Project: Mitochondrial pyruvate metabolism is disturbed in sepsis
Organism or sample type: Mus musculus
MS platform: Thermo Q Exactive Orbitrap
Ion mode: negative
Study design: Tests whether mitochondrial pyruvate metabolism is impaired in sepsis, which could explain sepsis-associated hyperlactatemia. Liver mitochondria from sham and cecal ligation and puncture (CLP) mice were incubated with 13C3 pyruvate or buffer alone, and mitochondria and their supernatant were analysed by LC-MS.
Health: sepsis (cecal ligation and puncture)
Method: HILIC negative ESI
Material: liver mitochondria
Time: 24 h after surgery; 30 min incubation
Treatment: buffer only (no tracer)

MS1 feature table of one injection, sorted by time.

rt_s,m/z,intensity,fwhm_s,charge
1637,278.211,4.7e5,25,-
1637,312.177,3.4e6,13,1
1637,126.129,2.5e6,13,-
1637,394.270,1.3e6,21,1
1638,557.490,8.1e5,8,1
1638,570.485,7.7e5,12,1
1638,330.246,5.3e5,14,-
1638,290.175,4.5e5,18,-
1638,340.178,5.1e5,12,-
1639,299.232,1.9e6,21,1
1639,397.306,1.8e6,30,-
1639,337.284,1.6e6,22,-
1639,387.248,8.2e5,18,-
1639,313.200,5.1e5,18,-
1639,330.227,4.4e6,22,1
1639,251.176,9.7e5,17,-
1639,609.521,8.6e5,13,-
1639,326.162,6.1e5,13,-
1640,270.206,7.6e6,23,-
1640,252.160,1.8e6,30,-
1640,513.390,1.2e6,13,1
1640,501.390,6.7e5,11,-
1641,234.149,7.9e5,19,-
1641,306.182,5.2e5,26,-
1641,398.309,4.4e5,27,-
1641,224.201,7.3e5,11,-
1642,271.210,1.1e6,25,-
1644,511.375,6.9e5,17,-
1644,294.217,4.5e5,28,-
1646,369.238,1.7e6,18,-
1646,237.116,8.2e5,11,-
1646,509.359,7.1e5,32,-
1647,277.180,5.3e6,12,1
1647,194.155,5.7e5,25,-
1647,320.179,4.4e5,28,-
1647,329.206,1.4e6,16,-
1647,318.182,1.2e6,30,-
1647,419.290,1.1e6,30,1
1647,325.248,6.0e5,46,-
1648,313.248,1.1e6,17,-
1648,362.279,9.4e5,14,-
1648,167.071,5.9e5,18,-
1649,373.269,5.2e5,45,-
1649,451.280,6.3e5,26,-
1649,331.237,5.7e5,18,-
1650,316.167,6.8e5,20,-
1650,283.190,5.3e5,15,-
1650,395.242,3.9e6,13,1
1650,332.269,8.1e5,17,-
1650,410.253,6.1e5,87,-
1650,417.274,4.4e5,32,-
1652,454.372,2.1e6,33,-
1652,206.154,4.8e5,18,-
1652,455.311,4.6e5,64,-
1653,393.347,6.8e6,48,1
1653,215.165,1.7e6,13,-
1654,453.368,7.5e6,32,-
1654,250.144,3.5e6,17,1
1654,429.324,7.7e5,45,-
1654,372.248,4.6e5,17,-
1654,381.274,6.7e6,12,1
1654,345.229,2.2e6,15,1
1654,254.212,1.7e6,16,-
1654,397.269,9.3e5,66,-
1654,287.221,7.1e5,17,-
1655,309.253,5.0e6,15,1
1655,296.185,3.5e6,28,1
1655,536.406,4.5e5,14,-
1655,348.216,1.7e6,15,-
1655,321.253,7.9e5,16,-
1655,362.243,4.9e5,16,-
1656,294.206,1.9e6,16,1
1656,193.123,1.7e6,18,-
1656,393.226,9.7e5,13,-
1656,347.226,7.6e5,15,-
1657,243.196,4.6e5,11,-
1658,357.310,5.5e5,33,-
1660,395.262,4.6e5,17,-
1660,565.422,5.5e5,12,-
1660,531.332,4.6e5,16,-
1661,592.469,8.6e5,10,-
1661,282.198,4.3e5,25,-
1662,437.337,1.4e6,27,1
1662,316.247,1.2e6,15,1
1662,421.269,7.1e5,21,-
1662,408.308,1.2e6,14,-
1662,364.208,1.0e6,13,-
1662,366.227,6.4e5,165,-
1662,422.293,4.7e5,16,-
1662,148.061,4.3e5,240,-
1662,579.511,4.2e5,9,-
1663,394.258,2.1e6,17,-
1663,226.181,7.3e5,34,-
1663,307.201,4.3e5,12,-
1664,338.232,4.7e6,16,1
1664,272.222,1.4e6,30,-
1664,365.279,1.2e6,24,-
1664,482.395,4.5e5,17,-
1664,312.216,9.2e6,19,1
1665,252.196,2.8e6,17,-
1665,192.139,2.0e6,20,-
1665,172.134,1.5e6,17,-
1666,285.125,2.9e6,12,1
1667,239.164,5.9e5,17,-
1667,253.199,5.2e5,17,-
1669,277.143,7.9e5,16,-
1669,256.227,9.9e5,25,-
1669,295.237,8.5e5,29,-
1670,409.342,7.3e6,13,1
1670,294.217,7.3e5,15,-
1671,337.248,1.6e6,22,-
1671,532.375,4.6e5,16,-
1671,408.238,4.3e5,20,-
1672,255.159,4.6e5,13,-
1672,366.263,4.4e5,13,-
1673,288.217,6.9e5,20,-
1673,455.384,4.3e5,25,-
1674,302.232,8.1e5,14,-
1675,437.301,1.0e6,52,1
1675,498.354,9.8e5,13,-
1675,211.181,4.3e5,21,-
1676,103.040,7.5e6,145,1
1676,375.276,5.2e6,18,-
1676,208.097,2.6e6,15,1
1676,125.097,8.9e5,40,-
1676,401.328,8.3e5,21,-
1676,377.274,1.6e6,19,-
1676,294.242,1.4e6,13,1
1677,395.363,5.7e5,18,-
1677,308.222,2.3e6,16,1
1677,457.279,1.7e6,12,1
1677,445.198,9.4e5,13,-
1677,401.279,4.8e5,26,-
1678,213.197,8.1e5,17,-
1678,336.216,7.9e5,25,-
1678,483.307,4.4e5,17,-
1679,382.258,7.9e5,91,-
1680,171.139,4.1e6,19,1
1680,283.238,2.4e6,16,1
1680,376.280,1.1e6,18,-
1680,352.156,5.6e5,17,-
1681,385.221,1.5e6,13,1
1681,335.268,9.3e5,31,-
1681,343.258,3.6e6,16,1
1681,323.232,3.0e6,14,1
1681,413.300,2.2e6,87,-
1681,396.274,1.9e6,29,1
1681,481.327,1.0e6,32,1
1681,427.317,8.8e5,38,-
1681,428.312,6.0e5,20,-
1682,359.253,1.3e6,20,-
1682,340.303,6.4e5,22,-
1682,356.261,5.4e5,41,-
1683,357.237,3.1e6,16,1
1683,439.280,4.7e5,97,-
1683,285.206,1.4e6,13,-
1683,383.326,6.5e5,14,-
1683,369.310,4.4e5,17,-
1684,339.299,3.3e6,23,-
1684,320.221,1.8e6,36,1
1684,353.279,1.6e6,31,-
1684,263.212,1.5e6,14,-
1684,479.312,1.1e6,45,1
1684,313.237,9.0e5,16,-
1684,360.237,1.3e6,24,-
1685,253.180,4.7e5,17,-
1686,281.222,8.1e6,14,-
1686,317.198,8.8e5,13,-
1686,329.243,5.8e5,22,-
1687,341.242,6.5e6,14,1
1687,249.149,1.9e6,11,-
1687,262.180,1.2e6,20,-
1687,325.211,1.2e6,16,-
1687,246.113,8.0e5,16,-
1688,309.206,1.6e6,12,1
1688,282.225,1.4e6,13,-
1688,384.237,1.0e6,25,-
1688,291.159,8.3e5,15,-
1688,383.290,5.5e5,43,-
1688,268.227,7.3e5,22,-
1688,400.269,5.2e5,36,-
1688,142.051,4.8e5,249,-
1689,249.168,1.7e6,14,-
1689,509.359,8.9e5,17,1
1689,414.368,6.7e5,16,-
1689,412.316,5.9e5,16,-
1689,456.307,5.6e5,11,-
1690,279.195,3.4e6,17,1
1690,318.182,2.5e6,16,1
1690,331.230,5.9e5,20,-
1690,385.232,4.6e5,17,-
1691,248.165,1.1e7,14,-
1691,299.232,4.7e6,16,-
1691,139.076,2.7e6,15,1
1691,328.247,2.4e6,18,1
1691,368.242,1.6e6,74,-
1691,265.180,7.3e5,13,-
1691,370.222,5.4e5,16,-
1692,242.183,4.6e5,13,-
1692,300.236,8.4e5,16,-
1692,284.213,7.9e5,14,-
1692,316.211,4.8e5,17,-
1693,409.305,8.0e6,11,1
1693,330.227,3.1e6,20,-
1693,511.375,8.0e5,21,-
1693,335.209,5.1e5,15,-
1693,405.259,4.2e5,39,-
1693,252.160,2.0e6,16,1
1694,141.092,1.1e7,23,1
1694,320.198,3.9e6,18,1
1694,241.180,2.7e6,14,-
1694,498.289,5.0e5,11,-
1695,126.092,4.6e5,21,-
1695,310.237,2.1e6,13,1
1695,328.222,4.2e5,18,-
1696,337.237,7.3e5,17,-
1696,323.195,4.4e5,14,-
1697,279.206,2.0e6,15,-
1699,265.199,4.3e5,17,-
1700,427.280,2.0e6,20,1
1700,469.327,8.9e5,14,-
1700,313.077,1.6e6,12,-
1700,183.139,1.1e6,45,-
1701,251.152,6.4e5,15,-
1701,463.316,1.4e6,16,1
1701,296.221,7.7e5,35,-
1702,264.196,2.3e6,17,-
1702,419.103,9.0e5,40,-
1702,361.268,5.8e5,14,-
1702,359.082,5.5e5,34,-
1702,481.280,5.3e5,17,-
1702,484.411,5.0e5,17,-
1702,257.211,4.7e5,18,-
1703,371.253,3.6e6,26,1
1703,108.996,1.7e6,159,-
1703,400.215,4.8e5,14,-
1704,361.236,1.1e6,14,1
1705,358.258,3.4e6,20,-
1705,314.232,8.0e5,16,-
1707,371.326,4.0e6,21,1
1707,407.290,1.2e6,20,1
1707,425.300,2.8e6,15,1
1707,359.261,6.8e5,20,-
1708,351.263,1.0e7,14,1
1708,128.108,1.8e6,19,-
1708,222.149,1.0e6,17,-
1708,392.363,5.3e5,14,-
1709,185.154,3.0e6,18,1
1709,169.017,1.9e6,245,-
1709,387.240,5.2e5,25,-
1710,302.188,1.3e6,17,-
1710,72.993,4.5e5,142,-
1710,304.185,4.4e5,18,-
1710,467.312,5.0e5,83,-
1711,326.221,4.8e5,14,-
1711,266.211,1.0e7,17,1
1712,354.172,2.7e6,12,1
1712,393.274,1.6e6,16,1
1712,281.211,9.5e5,12,-
1712,368.151,4.5e5,54,-
1712,272.222,4.4e5,17,-
1714,363.263,1.0e6,17,-
1714,453.296,5.9e5,35,-
1714,221.154,8.5e5,14,-
1714,435.321,4.4e5,18,-
1715,302.232,1.2e6,17,-
1715,451.316,8.6e5,32,-
1715,465.296,4.4e5,89,-
1715,233.154,3.6e6,15,1
1715,346.200,2.7e6,15,-
1715,423.285,1.1e6,19,-
1716,327.235,1.3e7,17,1
1716,316.193,4.6e5,19,-
1716,411.285,2.1e6,65,1
1716,417.310,4.4e5,17,-
1717,477.332,1.7e6,16,-
1717,279.195,8.1e5,11,-
1717,355.294,7.1e5,23,-
1717,347.203,5.6e5,15,-
1718,350.231,1.9e6,16,1
1718,349.284,7.0e5,21,-
1718,493.364,4.2e5,24,-
1719,322.237,8.4e5,41,-
1719,478.336,5.1e5,15,-
1720,354.263,1.6e6,23,1
1720,311.221,1.1e6,13,-
1720,347.149,5.8e5,11,-
1720,370.277,8.4e5,28,-
1720,96.959,5.4e5,13,-
1721,401.300,5.5e5,17,-
1722,429.296,1.5e6,18,1
1722,429.332,4.7e5,22,-
1722,265.153,6.7e5,13,-
1722,368.326,4.7e5,13,-
1723,265.140,1.1e6,8,-
1723,398.290,1.1e6,45,-
1723,267.153,9.1e5,10,-
1723,384.274,9.0e5,29,-
1723,96.960,7.8e5,12,-
1723,197.154,3.2e6,21,-
1723,266.147,1.3e6,11,-
1723,423.321,9.7e5,43,-
1724,295.237,6.8e5,16,-
1724,299.232,2.7e6,17,1
1724,356.188,6.1e5,11,-
1725,265.154,9.8e5,11,-
1726,415.316,1.1e6,32,1
1726,379.258,6.9e5,51,-
1726,436.317,1.5e6,13,-
1726,444.307,1.0e6,16,-
1726,338.268,6.0e5,66,-
1726,419.254,5.8e5,16,-
1726,408.274,5.0e5,15,-
1726,457.327,4.8e5,14,-
1727,384.285,5.4e5,22,-
1727,399.285,2.6e6,15,-
1728,262.180,1.2e6,15,-
1728,353.250,6.1e5,20,-
1728,317.210,4.3e5,12,-
1729,267.195,9.0e6,12,1
1729,254.248,5.4e5,12,-
1730,361.211,4.8e5,14,-
1730,480.343,4.5e5,18,-
1730,370.258,1.3e6,15,-
1731,247.169,6.3e5,13,-
1732,352.247,2.7e6,21,-
1733,429.324,1.1e6,15,-
1733,291.195,6.7e5,12,-
1733,393.347,6.4e6,19,1
1733,400.288,6.3e5,16,-
1734,297.151,1.3e7,13,1
1734,453.368,8.3e6,19,1
1734,245.154,5.9e5,13,-
1737,392.242,8.8e5,14,-
1738,243.196,5.5e6,13,-
1738,402.231,6.8e5,12,-
1738,206.154,4.8e5,19,-
1738,271.227,3.1e6,16,1
1738,497.322,4.6e5,32,-
1739,332.221,6.4e5,15,-
1740,244.199,8.2e5,12,-
1740,466.364,4.8e5,13,-
1741,343.294,4.9e5,20,-
1742,311.269,9.8e5,19,-
1742,295.226,5.4e6,13,1
1742,310.176,2.5e6,2,-
1742,437.337,1.4e6,14,-
1744,405.274,4.5e5,90,-
1745,221.154,2.0e6,18,-
1745,336.252,1.1e6,55,-
1745,347.232,5.3e5,22,-
1745,199.170,6.5e6,13,1
1745,346.258,9.7e5,27,-
1746,578.490,6.6e5,83,1
1747,433.306,1.9e6,13,1
1747,465.333,1.7e6,17,-
1747,441.296,1.6e6,17,-
1747,475.317,6.0e5,17,-
1747,493.327,5.2e5,24,-
1749,367.295,5.2e5,32,-
1749,466.336,4.6e5,18,-
1749,311.179,4.5e5,10,-
1749,258.206,5.2e5,14,-
1750,425.300,8.8e6,14,1
1750,400.305,4.6e5,30,-
1750,234.113,8.5e5,14,-
1751,340.247,9.8e5,16,-
1751,279.162,6.9e5,10,-
1753,284.222,4.7e6,15,1
1753,278.222,8.2e5,13,-
1753,268.227,1.6e6,13,-
1753,330.227,1.6e6,16,-
1753,401.256,1.1e6,16,-
1753,480.308,5.6e5,160,-
1754,328.247,5.6e6,14,1
1754,488.348,6.7e5,13,-
1754,343.225,7.5e5,16,-
1754,405.310,4.6e5,58,-
1755,371.289,7.9e6,12,1
1755,427.280,3.0e6,15,-
1755,180.175,4.2e5,12,-
1756,252.160,2.0e6,13,-
1756,385.305,1.1e6,19,-
1757,334.237,1.7e6,14,-
1757,313.237,6.6e5,15,-
1757,428.283,7.5e5,14,-
1758,403.235,4.7e5,16,-
1760,412.269,1.3e6,16,1
1760,313.163,1.1e6,13,1
1760,447.322,7.8e5,14,1
1760,451.353,6.2e5,28,-
1760,319.226,7.2e6,12,-
1760,365.279,2.1e6,34,1
1760,325.284,4.4e5,13,-
1761,491.348,5.5e5,41,-
1762,293.211,2.9e6,20,1
1763,386.289,4.1e6,14,1
1763,320.229,1.5e6,12,-
1764,369.274,3.8e6,29,-
1764,247.169,1.4e6,14,-
